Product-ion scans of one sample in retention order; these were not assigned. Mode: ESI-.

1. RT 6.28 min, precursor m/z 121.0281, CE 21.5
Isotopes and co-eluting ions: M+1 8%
strong (>30%): 121.0281
medium (5-30%): 70.0144 70.0187
weak (<5%): 52.0637

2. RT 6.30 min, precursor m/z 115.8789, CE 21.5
strong (>30%): 99.9243
medium (5-30%): 115.8814

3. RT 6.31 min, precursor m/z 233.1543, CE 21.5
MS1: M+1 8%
strong (>30%): 233.1541
medium (5-30%): 70.8191
weak (<5%): 52.2990 55.7471 57.1272 59.1621 75.6816 97.0070 122.1993

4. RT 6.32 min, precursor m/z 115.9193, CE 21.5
strong (>30%): 115.9193
medium (5-30%): 99.9243

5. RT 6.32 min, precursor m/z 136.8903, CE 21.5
strong (>30%): 136.8904
medium (5-30%): 93.0328 93.0442
weak (<5%): 101.0639 119.1418

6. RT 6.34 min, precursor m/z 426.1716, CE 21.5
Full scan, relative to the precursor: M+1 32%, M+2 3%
strong (>30%): 99.9243 115.9194 144.9223 381.1739
medium (5-30%): 100.9319
weak (<5%): 116.9273 272.1916 286.1597 323.7859 336.3688

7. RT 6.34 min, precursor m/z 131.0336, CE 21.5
strong (>30%): 71.0184 99.9242 113.9248
medium (5-30%): 87.0435 91.0629 105.8657 131.0339

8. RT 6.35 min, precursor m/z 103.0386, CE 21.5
strong (>30%): 69.0031
medium (5-30%): 57.0331 59.0486 100.9245 103.0385
weak (<5%): 56.0439 68.0883

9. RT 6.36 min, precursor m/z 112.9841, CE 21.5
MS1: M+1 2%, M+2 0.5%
strong (>30%): 68.9942
medium (5-30%): 112.9842

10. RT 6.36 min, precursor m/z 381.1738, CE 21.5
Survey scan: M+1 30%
strong (>30%): 381.1736
medium (5-30%): 71.0184 116.9272
weak (<5%): 115.9190 151.8933 311.7907 337.1828

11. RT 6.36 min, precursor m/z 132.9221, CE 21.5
strong (>30%): 115.9193
medium (5-30%): 100.9321 132.9221
weak (<5%): 116.9194

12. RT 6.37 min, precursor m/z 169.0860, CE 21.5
strong (>30%): 125.0957 169.0858
medium (5-30%): 54.9805 71.0482

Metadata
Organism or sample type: Solanum lycopersicum
Mass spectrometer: Thermo Q Exactive Plus Orbitrap
Treatment: hypoxia (48 h waterlogging)
Material: roots
Strain: Moneymaker
Method: C30 reversed phase, negative mode
Extract: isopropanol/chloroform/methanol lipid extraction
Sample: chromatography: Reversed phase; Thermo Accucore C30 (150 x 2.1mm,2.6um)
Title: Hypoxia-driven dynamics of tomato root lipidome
